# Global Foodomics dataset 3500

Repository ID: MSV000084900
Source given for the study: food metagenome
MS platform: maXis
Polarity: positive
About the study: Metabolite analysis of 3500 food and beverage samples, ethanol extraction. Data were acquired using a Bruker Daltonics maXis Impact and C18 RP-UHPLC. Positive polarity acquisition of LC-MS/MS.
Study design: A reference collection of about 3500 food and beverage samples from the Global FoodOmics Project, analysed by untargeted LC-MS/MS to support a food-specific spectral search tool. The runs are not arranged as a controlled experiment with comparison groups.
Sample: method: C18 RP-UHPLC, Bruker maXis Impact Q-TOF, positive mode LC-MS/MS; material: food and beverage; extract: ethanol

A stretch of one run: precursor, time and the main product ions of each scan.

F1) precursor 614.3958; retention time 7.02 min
227.2044:999 611.3585:186 228.2082:135 133.0874:128 611.8615:125 612.3636:53 89.0617:46 177.1156:40 183.1772:31 199.1020:25 155.0725:23 87.0461:19 287.1537:18 612.8635:18

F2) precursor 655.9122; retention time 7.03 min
227.2044:999 228.2080:138 133.0879:91 89.0615:56 177.1139:30 183.1770:27 287.1526:23 155.0718:22 243.1267:21 199.1007:20 95.0864:18 87.0465:16 331.1822:14 131.0718:14

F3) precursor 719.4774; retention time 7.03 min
227.2044:999 228.2079:151 133.0886:112 89.0614:46 177.1158:40 437.2449:28 183.1773:24 287.1540:21 243.1273:20 619.4138:19 663.4406:18 393.2215:17 199.0991:17 331.1782:17

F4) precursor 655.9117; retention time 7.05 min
227.2041:999 228.2068:142 133.0874:104 177.1150:49 89.0622:43 183.1786:28 155.0733:27 199.1006:22 619.4113:20 87.0448:19 287.1520:18 243.1261:17 331.1765:15 239.1530:14

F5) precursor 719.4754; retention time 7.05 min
227.2042:999 228.2068:123 133.0880:117 89.0613:54 177.1134:45 663.4377:34 183.1772:29 707.4641:28 243.1259:24 155.0726:21 305.1623:19 619.4176:18 331.1786:17 437.2458:17

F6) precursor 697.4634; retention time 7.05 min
227.2039:999 228.2066:115 133.0872:110 89.0609:58 177.1143:49 663.4346:31 183.1774:30 155.0717:22 243.1237:21 619.4086:20 305.1613:20 261.1371:20 199.0997:18 331.1779:18

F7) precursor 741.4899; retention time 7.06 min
227.2041:999 133.0874:136 228.2068:133 89.0615:64 177.1162:53 707.4697:40 243.1257:29 663.4390:29 183.1783:27 229.2127:23 184.0752:23 349.1912:23 199.0997:21 393.2140:20

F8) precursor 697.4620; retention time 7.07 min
227.2035:999 228.2081:137 133.0877:84 89.0609:59 177.1155:41 183.1757:38 663.4343:31 87.0451:24 619.4169:21 287.1546:20 243.1270:20 437.2428:19 393.2132:18 155.0715:16

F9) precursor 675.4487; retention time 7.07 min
227.2037:999 228.2062:168 133.0878:148 89.0616:92 663.4408:65 177.1128:48 183.1761:31 619.4072:31 155.0709:30 243.1223:27 137.0630:26 195.1282:25 261.1327:24 437.2416:24

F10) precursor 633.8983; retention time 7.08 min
227.2043:999 228.2083:190 133.0882:103 89.0619:77 111.0469:32 183.1758:30 131.0703:26 217.1092:23 619.4122:23 87.0470:22 243.1210:22 113.0616:20 620.4145:20 175.1012:19

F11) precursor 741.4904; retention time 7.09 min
227.2036:999 184.0757:134 228.2065:121 133.0877:115 177.1132:95 89.0617:69 255.2370:49 287.1507:35 739.4190:35 739.7524:35 155.0728:31 243.1243:28 331.1825:27 663.4388:26

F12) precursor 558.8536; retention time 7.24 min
227.2035:999 228.2058:163 89.0631:63 133.0861:50 255.2400:36 393.2161:35 99.0452:31 123.1229:26 155.0686:25 129.0587:25 109.0989:24 229.2081:21 513.3441:20 95.0862:20

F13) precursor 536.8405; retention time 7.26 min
227.2038:999 228.2070:156 133.0882:49 89.0608:31 183.1781:28 177.1169:24 99.0455:23 155.0714:20 129.0549:19 229.2092:18 523.2789:18 479.2513:14 463.2557:13 435.2293:13

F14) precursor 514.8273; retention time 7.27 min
227.2035:999 228.2077:160 133.0870:60 89.0599:28 99.0441:24 177.1168:19 479.2606:19 95.0877:17 393.2188:16 155.0719:15 129.0556:15 391.1969:14 183.1766:14 305.1599:13

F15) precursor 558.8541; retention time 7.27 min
227.2032:999 228.2057:164 133.0869:60 177.1131:31 89.0601:30 155.0712:20 255.2344:18 129.0558:17 391.1962:15 479.2560:13 375.2089:13 173.0821:12 229.2080:12 87.0458:12

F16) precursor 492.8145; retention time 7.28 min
227.2036:999 228.2066:175 133.0890:31 391.1986:20 435.2230:17 99.0439:17 216.0885:16 183.1795:15 321.1265:15 123.1212:14 229.2142:13 89.0588:13 177.1122:13 160.0611:13

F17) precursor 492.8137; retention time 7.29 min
227.2036:999 228.2071:132 133.0866:49 99.0448:39 227.1470:39 89.0613:37 184.0795:26 391.1983:23 109.1023:21 183.1752:20 229.2125:19 95.0858:17 238.0939:17 69.0361:15

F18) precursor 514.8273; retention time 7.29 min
227.2034:999 228.2067:102 133.0880:54 95.0866:44 340.2993:41 89.0608:39 129.0565:28 177.1130:28 183.1752:26 99.0447:22 83.0879:20 111.0493:20 155.0710:18 391.1964:16

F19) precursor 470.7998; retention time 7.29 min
227.2029:999 228.2072:174 89.0593:73 133.0898:70 238.1008:55 216.0849:49 95.0848:43 174.0811:41 332.1183:37 260.1128:36

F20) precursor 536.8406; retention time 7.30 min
227.2041:999 228.2074:139 89.0640:50 133.0844:37 255.2339:36 176.9945:35

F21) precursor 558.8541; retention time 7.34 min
227.2036:999 228.2068:166 133.0876:53 89.0619:37 177.1143:21 99.0455:19 229.2084:17 183.1747:17 479.2547:16 111.0454:16 155.0714:14 347.1713:14 435.2260:13 391.1988:13

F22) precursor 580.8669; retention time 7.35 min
227.2036:999 228.2070:152 133.0869:52 89.0612:42 177.1142:25 183.1769:21 99.0446:20 155.0731:16 87.0468:15 435.2259:15 523.2764:14 479.2497:14 111.0458:13 255.2324:13

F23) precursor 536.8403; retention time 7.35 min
227.2037:999 228.2070:160 133.0875:54 89.0611:36 155.0725:21 183.1760:18 99.0456:17 111.0449:17 177.1147:17 435.2249:15 229.2091:13 87.0454:12 144.0801:11 479.2545:11

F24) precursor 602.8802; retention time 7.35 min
227.2036:999 228.2071:167 133.0875:114 89.0614:68 255.2308:34 111.0448:33 177.1160:33 99.0459:29 523.2790:25 391.2019:25 435.2305:22 481.2716:22 479.2508:20 199.1005:20

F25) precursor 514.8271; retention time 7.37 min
227.2040:999 228.2074:164 133.0872:49 89.0611:38 99.0461:18 95.0864:18 111.0460:16 155.0728:16 229.2072:14 87.0456:13 347.1722:12 177.1157:12 277.1002:12 183.1774:12

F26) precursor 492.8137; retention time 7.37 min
227.2038:999 228.2069:151 133.0878:41 89.0615:31 99.0461:20 183.1750:18 155.0724:18 229.2100:17 238.0996:16 196.0891:14 277.0984:13 251.0830:13 391.1994:13 216.0853:13

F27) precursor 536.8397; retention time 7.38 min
227.2037:999 228.2065:147 133.0879:54 89.0614:43 277.1035:18 183.1774:17 255.2342:17 111.0474:16 349.1866:15 479.2485:15 437.2389:14 229.2075:13 155.0730:13 177.1154:13

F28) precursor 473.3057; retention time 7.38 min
227.2033:999 470.2696:157 228.2067:147 470.7718:114 471.2730:48 89.0615:30 277.0988:30 238.1006:30 133.0872:28 282.1258:25 233.0725:24 204.0863:22 99.0462:21 161.0656:20

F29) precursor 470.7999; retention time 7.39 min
227.2036:999 228.2073:150 89.0617:42 133.0880:38 238.1003:36 161.0675:30 277.0995:29 251.0834:28 233.0731:27 216.0856:25 95.0864:25 260.1117:24 111.0464:22 87.0463:22

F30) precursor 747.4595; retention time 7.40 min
747.4598:999 227.2030:32 228.2071:25 184.0755:11 229.2103:8 255.2346:7

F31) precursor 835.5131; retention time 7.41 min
835.5136:999 227.2036:100 228.2075:49 229.2089:13 255.2353:12 133.0879:10 177.1144:6

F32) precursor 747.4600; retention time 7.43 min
747.4602:999 227.2039:107 255.2365:88 184.0760:88 133.0858:34 228.2074:32 716.4348:24 716.9388:17 256.2397:15 177.1143:12 619.3251:9 155.0740:8 603.5524:7 261.1310:7

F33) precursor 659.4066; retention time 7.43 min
659.4066:999 255.2347:103 227.2038:27 133.0865:17 228.2068:15 89.0605:12 177.1160:11 155.0720:10 657.3583:10 171.1392:9 256.2424:9 628.3744:7 87.0476:6 131.0766:6

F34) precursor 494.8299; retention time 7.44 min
227.2034:999 228.2077:183 133.0894:60 89.0609:30 229.2114:22 333.1913:21 196.0895:20 161.0691:19 174.0769:18 277.0962:16 144.0795:16 177.1166:16 240.1146:15 492.2821:14

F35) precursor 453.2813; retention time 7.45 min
227.2038:999 453.2798:413 228.2071:141 450.7751:113 450.2741:105 451.2704:62 196.0891:58 174.0747:51 89.0615:34 161.0673:32 218.1017:31 277.0970:29 133.0878:28 109.1030:25

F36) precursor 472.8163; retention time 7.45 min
227.2031:999 228.2092:136 133.0867:49 174.0751:38 470.2753:37 89.0624:30 240.1156:26 218.0963:24 470.3958:24 85.0291:23 450.2762:21 196.0875:20 470.7746:20 161.0650:20

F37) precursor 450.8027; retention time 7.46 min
227.2038:999 228.2064:125 174.0742:63 277.0992:54 196.0879:48 89.0617:36 133.0849:31 251.0818:29 233.0716:29 448.2566:27 409.1765:24 365.1492:24 303.1205:23 139.0533:22

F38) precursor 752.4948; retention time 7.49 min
752.4942:999 255.2345:496 133.0878:97 256.2384:75 184.0769:51 749.4592:50 89.0621:36 227.2025:34 177.1140:31 228.2098:22 171.1411:22 437.2421:19 481.2762:19 716.4345:19

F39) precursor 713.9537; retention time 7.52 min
255.2353:999 256.2386:187 133.0871:128 177.1145:63 89.0612:59 171.1408:40 331.1809:35 211.2066:32 481.2635:31 437.2424:30 155.0732:26 375.2083:25 287.1543:23 393.2145:21

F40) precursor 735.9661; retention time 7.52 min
255.2348:999 256.2399:202 133.0874:120 89.0609:65 171.1408:59 177.1138:55 184.0751:42 437.2385:39 481.2663:29 287.1510:27 211.2062:22 257.2435:22 155.0721:21 393.2140:20

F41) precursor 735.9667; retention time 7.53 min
255.2353:999 256.2377:169 133.0877:125 171.1399:85 89.0609:59 177.1132:59 211.2086:33 184.0755:33 287.1518:27 305.1618:24 155.0747:22 393.2156:21 349.1897:21 257.2435:19

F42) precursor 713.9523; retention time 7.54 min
255.2350:999 256.2386:176 133.0886:120 171.1404:55 177.1137:39 437.2383:37 89.0614:35 211.2074:29 155.0714:21 375.2077:21 199.1011:20 331.1787:20 481.2673:19 287.1530:17

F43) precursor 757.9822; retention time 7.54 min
255.2350:999 184.0750:370 256.2383:168 133.0883:127 171.1392:123 89.0609:60 177.1143:56 419.2340:28 211.2078:24 437.2420:24 481.2689:23 375.2066:22 525.2972:22 305.1617:21

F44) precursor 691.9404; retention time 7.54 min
255.2347:999 256.2383:182 133.0877:119 89.0612:61 171.1407:55 177.1144:46 211.2067:35 393.2136:28 437.2405:27 305.1606:26 375.2036:24 331.1770:22 287.1508:21 481.2705:18

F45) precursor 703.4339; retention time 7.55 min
703.4326:999 255.2356:342 256.2394:51 672.4067:50 227.2033:48 133.0877:43 171.1409:40 672.9059:39 228.2062:25 89.0593:25 673.4108:21 177.1143:20 575.2899:17 229.2102:15

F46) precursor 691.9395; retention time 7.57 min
255.2353:999 256.2376:166 171.1403:93 133.0875:85 89.0600:48 211.2069:42 184.0762:39 177.1147:38 243.1271:27 331.1793:26 690.4022:25 287.1510:24 481.2678:17 559.3892:16

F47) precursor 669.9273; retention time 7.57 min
255.2356:999 256.2391:176 133.0881:91 171.1408:86 89.0606:45 87.0454:38 622.0361:34 177.1148:33 211.2056:30 287.1571:30 393.2097:29 375.2119:28 331.1806:26 305.1616:25

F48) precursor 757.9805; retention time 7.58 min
255.2355:999 184.0753:601 256.2379:183 171.1408:150 133.0871:138 89.0612:70 177.1135:59 185.0791:49 199.1004:30 172.1448:30 647.4373:25 393.2136:24 155.0696:24 756.4443:24

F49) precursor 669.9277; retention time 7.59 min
255.2349:999 256.2389:182 171.1395:155 133.0879:126 622.0352:69 89.0604:47 87.0437:32 211.2086:31 177.1114:30 393.2192:29 668.3842:27 172.1421:25 331.1807:24 287.1515:24

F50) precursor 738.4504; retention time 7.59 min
738.4458:999 255.2354:909 256.2389:178 735.4401:154 171.1410:136 735.9380:123 133.0878:77 736.4386:71 211.2093:42 184.0729:41 691.4688:36 437.2424:34 736.9424:32 647.4398:31

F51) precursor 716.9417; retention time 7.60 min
255.2352:999 716.9340:859 715.4221:205 713.9266:164 256.2394:157 713.4231:133 171.1409:107 714.4236:94 133.0873:79 177.1141:45 714.9188:42 89.0619:38 172.1467:37 437.2387:35

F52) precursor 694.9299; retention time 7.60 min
255.2353:999 694.9196:860 693.4128:198 256.2374:176 171.1397:138 691.9135:131 691.4070:107 133.0877:87 692.4150:59 89.0604:54 692.9199:38 691.4655:36 177.1151:35 647.4370:28

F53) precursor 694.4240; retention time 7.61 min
694.4175:999 255.2349:799 256.2375:168 691.4103:129 171.1387:110 691.9120:82 692.4139:57 133.0878:43 89.0607:41 691.4694:40 647.4440:38 227.2042:38 177.1140:36 393.2150:31

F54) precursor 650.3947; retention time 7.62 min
650.3915:999 255.2348:680 647.3802:167 171.1391:143 256.2380:107 647.8895:102 133.0884:81 337.1116:67 648.3787:66 243.1265:50 305.1602:38 89.0604:29 349.1902:26 261.1282:25

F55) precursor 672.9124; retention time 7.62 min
255.2351:999 672.9070:886 671.3992:338 256.2392:156 171.1407:139 669.8959:125 669.3942:93 133.0864:74 89.0608:63 670.3918:61 177.1159:47 87.0456:36 349.1844:34 111.0427:26

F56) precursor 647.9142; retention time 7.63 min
255.2350:999 256.2395:186 171.1399:178 133.0885:80 177.1137:62 646.3765:61 337.1118:53 211.2076:36 257.2460:28 89.0627:28 155.0733:26 131.0609:26 287.1577:26 393.2171:26

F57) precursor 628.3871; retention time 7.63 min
628.3796:999 255.2332:769 171.1409:197 625.3674:160 256.2372:142 625.8722:96 89.0613:83 625.0423:75 264.2740:72 626.3727:57 257.2357:42 133.0900:42 138.0605:42 437.2361:39

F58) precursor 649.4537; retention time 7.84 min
649.4556:999 184.0744:250 133.0856:109 337.1094:103 171.1441:62 255.2271:62 437.2382:47 177.1148:44 338.1129:44 307.2629:43 393.2181:41

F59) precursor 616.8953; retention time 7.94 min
255.2347:999 540.0116:684 477.9941:301 558.0195:283 256.2384:198 475.9986:145 133.0883:123 393.9762:113 455.9897:105 413.9807:90 309.2822:79 89.0606:76 415.9756:70 351.9631:59

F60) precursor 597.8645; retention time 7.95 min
597.8611:999 255.2350:745 256.2364:153 133.0878:53 89.0614:36 594.8564:34 594.3535:30 283.2632:30 595.3606:27 481.2635:22 257.2426:18 525.2933:17 309.2832:16 551.3135:16

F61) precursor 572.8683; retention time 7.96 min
255.2348:999 256.2381:166 133.0861:50 89.0607:38 99.0461:28 211.2091:22 177.1134:22 144.0787:20 257.2416:18 129.0568:17 391.2021:16 435.2211:16 309.2799:15 437.2378:14

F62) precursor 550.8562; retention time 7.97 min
255.2348:999 256.2376:176 133.0869:54 89.0615:30 99.0453:28 391.2008:19 435.2258:18 479.2451:16 155.0728:16 211.2066:15 349.1912:13 95.0881:13 437.2414:13 111.0460:12

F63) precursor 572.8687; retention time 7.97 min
255.2347:999 256.2390:139 133.0878:60 89.0621:41 309.2835:33 177.1151:31 211.2076:27 257.2446:26 166.0899:21 99.0462:20 419.2278:20 479.2467:19 437.2314:18 349.1864:17

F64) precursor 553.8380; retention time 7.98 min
553.8355:999 255.2343:711 256.2367:127 550.8306:51 133.0866:34 99.0449:28 551.3197:20 257.2455:19 391.1967:17 435.2271:17 479.2469:17 550.3270:16 523.2759:15 283.2660:14

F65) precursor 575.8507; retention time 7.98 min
575.8497:999 255.2350:746 256.2384:118 89.0612:59 283.2679:55 572.8372:48 573.3262:48 309.2875:40 481.2639:34 99.0456:32 349.1884:31 515.3698:28 133.0888:27 391.1968:26

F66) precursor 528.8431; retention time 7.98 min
255.2349:999 256.2372:179 133.0871:45 89.0613:29 99.0462:23 391.1984:23 435.2256:20 347.1656:16 109.1041:16 155.0706:15 177.1127:15 479.2543:15 257.2375:15 211.2069:14

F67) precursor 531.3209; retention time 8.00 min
531.3198:999 255.2348:546 256.2380:132 528.3118:39 89.0606:28 528.8109:24 391.1947:19 133.0889:17 529.3143:16 99.0449:16 257.2455:14 347.1717:14 109.1038:14 174.0763:11

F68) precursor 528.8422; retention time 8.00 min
255.2349:999 256.2379:206 133.0875:46 89.0614:33 111.0471:23 479.2499:19 347.1759:18 211.2095:18 393.2149:17 155.0761:17 282.1234:16 391.1931:15 173.0809:14 257.2362:13

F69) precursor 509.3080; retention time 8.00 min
509.3068:999 255.2347:757 256.2377:148 506.7998:77 506.2980:74 347.1695:26 89.0628:23 435.2202:22 391.1994:22 99.0447:18 111.0443:18 133.0885:16 257.2413:16 507.3018:15

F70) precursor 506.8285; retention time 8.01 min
255.2349:999 256.2394:207 99.0457:28 277.1031:25 391.1955:24 89.0593:24 305.1628:24 133.0884:22 479.2558:21 211.2050:19 87.0450:19 204.0866:17 282.1297:16 109.1043:16

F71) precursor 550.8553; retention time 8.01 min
255.2351:999 256.2385:142 133.0896:90 144.0803:75 309.2776:72 95.0852:57

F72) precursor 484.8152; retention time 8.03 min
255.2343:999 256.2373:222 133.0867:56 89.0618:47 233.0718:40 160.0594:31 226.0984:27 238.0948:26 260.1137:26 277.0975:25 183.0786:25 204.0854:25

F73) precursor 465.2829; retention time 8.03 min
255.2341:999 465.2812:846 256.2381:234 462.7709:228 462.2710:196 216.0862:85 463.2737:73 260.1112:53 238.0996:51 251.0799:49 207.0556:48 133.0901:47 440.2566:46 161.0657:42

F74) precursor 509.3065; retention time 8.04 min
255.2346:999 509.3053:259 256.2377:162 89.0619:64 133.0870:64

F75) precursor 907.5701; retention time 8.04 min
907.5699:999 255.2346:100 256.2380:59 283.2678:21 133.0865:21 309.2833:14 257.2421:10 904.6214:9 905.5371:7 177.1149:7 89.0610:7 283.0224:6 903.6146:6

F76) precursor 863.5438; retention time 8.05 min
863.5433:999 255.2353:75 283.2659:46 256.2383:46 133.0885:17 309.2830:16 861.5134:12 284.2686:11 862.0186:10 257.2417:9 89.0611:9 860.5219:8 177.1160:7 860.0220:6

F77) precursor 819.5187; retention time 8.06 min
819.5164:999 283.2660:45 255.2346:44 256.2371:33 817.9913:18 817.4957:15 133.0883:13 184.0754:11 284.2732:9 309.2824:8 815.9959:7 257.2424:6 89.0607:6

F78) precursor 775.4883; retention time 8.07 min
775.4896:999 283.2666:62 255.2345:33 773.4673:31 773.9694:28 256.2382:22 133.0869:15 184.0751:12 284.2698:11 199.1698:8 257.2418:8 309.2816:8 171.1401:8 771.9635:7

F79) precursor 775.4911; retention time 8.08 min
775.4899:999 283.2667:89 773.4634:54 773.9690:36 255.2357:31 133.0875:21 184.0745:21 309.2823:19 284.2703:18 256.2391:16 771.9627:13 772.4655:12 199.1680:9 171.1400:8

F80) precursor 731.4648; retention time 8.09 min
731.4635:999 283.2666:85 184.0756:57 729.4395:44 729.9438:28 309.2811:24 284.2693:24 199.1730:13 255.2341:13 133.0877:12 171.1414:11 256.2419:10 727.9424:10 89.0613:8

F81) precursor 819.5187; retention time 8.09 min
819.5141:999 283.2669:527 255.2337:276 309.2831:156 817.4910:139 184.0762:123 133.0856:123 284.2704:114 817.9929:84 816.0005:77 177.1148:61 256.2389:60 816.4882:57 437.2380:49

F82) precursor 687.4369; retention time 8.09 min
687.4357:999 283.2674:91 309.2838:55 133.0880:32 685.4115:32 184.0761:26 685.9153:22 199.1727:15 284.2704:14 171.1376:11 89.0614:11 684.4198:10 255.2374:10 256.2368:8

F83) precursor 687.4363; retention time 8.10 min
687.4365:999 283.2668:144 309.2819:77 685.4173:49 184.0763:46 685.9150:42 133.0866:37 284.2710:27 89.0603:24 684.4196:21 199.1718:19 177.1144:19 171.1427:16 310.2803:13

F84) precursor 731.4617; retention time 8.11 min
731.4631:999 283.2662:589 184.0756:365 729.4395:204 729.9431:190 284.2718:109 309.2818:106 133.0876:93 728.4420:67 199.1709:59 727.9461:56 171.1398:42 339.2933:39 177.1169:32

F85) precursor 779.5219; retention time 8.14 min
779.5209:999 309.2828:89 255.2345:77 256.2380:46 184.0748:42 776.4894:31 133.0851:26 310.2856:23 775.4824:18 775.9806:17 89.0615:16 283.2670:14 177.1137:11 721.4773:11

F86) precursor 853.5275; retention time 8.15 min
853.5219:999 309.2823:762 310.2855:199 133.0874:131 851.0176:105 850.5156:96 255.2346:90 177.1136:71 851.5131:61 89.0607:60 525.2930:54 481.2654:52 437.2413:50 569.3251:38

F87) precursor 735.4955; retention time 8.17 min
735.4952:999 184.0755:317 309.2833:123 732.4681:44 255.2353:42 256.2398:33 185.0790:26 133.0869:24 283.2660:21 731.9515:17 257.2395:16 310.2874:15 89.0590:12 708.4333:12

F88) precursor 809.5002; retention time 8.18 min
809.4958:999 309.2824:709 184.0753:243 310.2861:183 133.0870:131 255.2352:126 806.9916:113 806.4893:102 807.4922:66 481.2673:45 177.1148:43 265.2560:42 437.2380:40 89.0618:38

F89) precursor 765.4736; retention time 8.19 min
765.4685:999 309.2819:623 184.0762:201 310.2859:166 762.4609:122 762.9598:108 255.2330:91 133.0868:87 89.0611:47 763.4673:42 177.1140:41 265.2576:38 525.2959:35 481.2658:32

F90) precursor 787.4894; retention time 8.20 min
787.4825:999 309.2822:699 184.0753:379 310.2854:143 133.0870:103 784.9744:85 784.4747:75 177.1141:44 89.0604:40 437.2429:36 785.4807:34 481.2700:30 525.2894:27 185.0787:26

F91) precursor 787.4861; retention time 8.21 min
787.4817:999 309.2820:773 184.0756:416 310.2852:162 133.0870:104 784.9719:92 784.4717:87 89.0609:61 785.4781:52 481.2656:34 185.0783:32 265.2548:29 525.2922:28 311.2888:27
